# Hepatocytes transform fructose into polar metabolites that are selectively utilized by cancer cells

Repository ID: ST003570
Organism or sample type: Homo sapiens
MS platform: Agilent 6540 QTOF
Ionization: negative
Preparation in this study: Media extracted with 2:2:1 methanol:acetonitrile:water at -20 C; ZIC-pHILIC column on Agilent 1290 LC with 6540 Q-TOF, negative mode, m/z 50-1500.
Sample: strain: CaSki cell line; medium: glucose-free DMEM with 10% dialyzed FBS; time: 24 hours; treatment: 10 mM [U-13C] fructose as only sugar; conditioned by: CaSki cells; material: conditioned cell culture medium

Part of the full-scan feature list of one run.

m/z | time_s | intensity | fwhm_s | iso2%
702.855 | 709 | 7.8e3 | 37 | -
527.893 | 711 | 2.3e3 | 40 | -
372.903 | 712 | 3.9e3 | 32 | -
548.870 | 713 | 2.3e3 | 172 | -
214.941 | 713 | 2.0e3 | 25 | -
173.011 | 714 | 3.4e3 | 17 | -
138.986 | 727 | 6.2e3 | 68 | -
193.028 | 742 | 6.1e3 | 12 | -
194.033 | 742 | 2.2e3 | 12 | -
724.835 | 742 | 2.0e3 | 186 | -
366.987 | 743 | 9.7e3 | 73 | 10
294.989 | 748 | 4.1e3 | 103 | -
191.022 | 759 | 1.2e5 | 77 | -
612.763 | 759 | 3.3e3 | 17 | 40
117.018 | 760 | 2.2e3 | 18 | -
111.009 | 762 | 1.9e3 | 76 | -
248.027 | 766 | 2.0e3 | 15 | -
116.984 | 778 | 5.5e3 | 96 | -
324.980 | 784 | 2.0e3 | 52 | -
158.995 | 791 | 1.9e3 | 26 | -
207.017 | 802 | 9.9e3 | 48 | -
133.016 | 805 | 7.5e3 | 53 | -
177.006 | 806 | 1.2e4 | 55 | -
430.292 | 809 | 2.0e3 | 93 | -
351.314 | 810 | 8.3e3 | 139 | -
188.985 | 820 | 4.1e3 | 129 | -
342.310 | 823 | 2.8e3 | 125 | -
403.836 | 823 | 2.6e3 | 144 | -
112.938 | 824 | 7.9e4 | 12 | 10
304.968 | 824 | 9.5e3 | 13 | 15
226.884 | 824 | 3.8e3 | 8 | -
284.938 | 824 | 3.3e3 | 10 | -
210.912 | 824 | 2.9e3 | 12 | -
288.905 | 825 | 3.1e4 | 14 | -
324.981 | 825 | 2.1e3 | 99 | -
320.964 | 826 | 2.4e3 | 14 | -
366.987 | 846 | 3.9e3 | 80 | -
196.977 | 850 | 5.5e3 | 14 | -
212.974 | 858 | 2.0e3 | 54 | -
131.084 | 860 | 2.2e3 | 15 | -
272.928 | 877 | 1.0e4 | 46 | -
238.895 | 886 | 1.6e4 | 13 | -
274.890 | 896 | 2.4e3 | 9 | -
249.978 | 911 | 2.7e3 | 67 | -
318.862 | 911 | 2.2e3 | 11 | -
145.100 | 916 | 9.2e3 | 13 | -
191.022 | 917 | 7.5e4 | 120 | 3
176.962 | 924 | 2.0e3 | 127 | -
366.987 | 933 | 3.0e3 | 98 | -
274.885 | 937 | 2.1e3 | 20 | -
286.975 | 945 | 3.4e3 | 25 | -
274.895 | 945 | 2.0e3 | 13 | -
268.996 | 947 | 2.3e3 | 27 | -
272.928 | 951 | 9.6e3 | 105 | -
188.985 | 964 | 3.4e3 | 118 | -
249.979 | 974 | 2.1e3 | 8 | -
274.890 | 980 | 2.0e3 | 7 | -
234.933 | 1018 | 2.0e3 | 37 | -
324.980 | 1035 | 2.0e3 | 277 | -
338.975 | 1037 | 2.0e3 | 63 | -
562.877 | 1045 | 4.8e3 | 36 | -
328.909 | 1046 | 2.7e3 | 167 | -
249.978 | 1048 | 5.6e3 | 114 | -
560.879 | 1049 | 1.1e4 | 50 | -
330.910 | 1051 | 2.0e3 | 53 | -
252.937 | 1058 | 2.4e3 | 36 | -
234.928 | 1059 | 3.0e3 | 49 | -
394.979 | 1083 | 2.6e3 | 514 | -
293.179 | 1090 | 5.1e3 | 106 | -
61.988 | 1091 | 8.9e3 | 95 | -
172.962 | 1105 | 1.9e3 | 47 | -
72.993 | 1129 | 3.2e3 | 134 | -
194.991 | 1181 | 1.9e3 | 110 | -
196.941 | 1184 | 2.3e3 | 98 | -
908.715 | 1201 | 2.1e3 | 11 | -
230.940 | 1236 | 2.4e3 | 30 | -
368.888 | 1253 | 2.5e3 | 58 | -
633.301 | 1255 | 2.1e3 | 33 | -
789.409 | 1255 | 2.0e3 | 54 | -
526.833 | 1256 | 2.4e3 | 76 | -
124.002 | 1264 | 2.8e3 | 29 | -
480.858 | 1264 | 2.3e3 | 54 | -
230.939 | 1265 | 2.3e3 | 10 | -
754.087 | 1266 | 2.2e3 | 68 | -
826.737 | 1267 | 2.1e3 | 78 | -
633.299 | 1271 | 2.1e3 | 38 | -
124.002 | 1275 | 2.7e3 | 10 | -
683.444 | 1277 | 2.2e3 | 58 | -
230.941 | 1283 | 2.6e3 | 61 | -
613.303 | 1284 | 2.1e3 | 84 | -
739.263 | 1286 | 2.2e3 | 71 | -
123.995 | 1288 | 2.4e3 | 7 | -
249.980 | 1292 | 2.6e3 | 21 | -
368.885 | 1304 | 2.0e3 | 11 | -
124.003 | 1305 | 2.5e3 | 26 | -
230.941 | 1310 | 2.1e3 | 5 | -
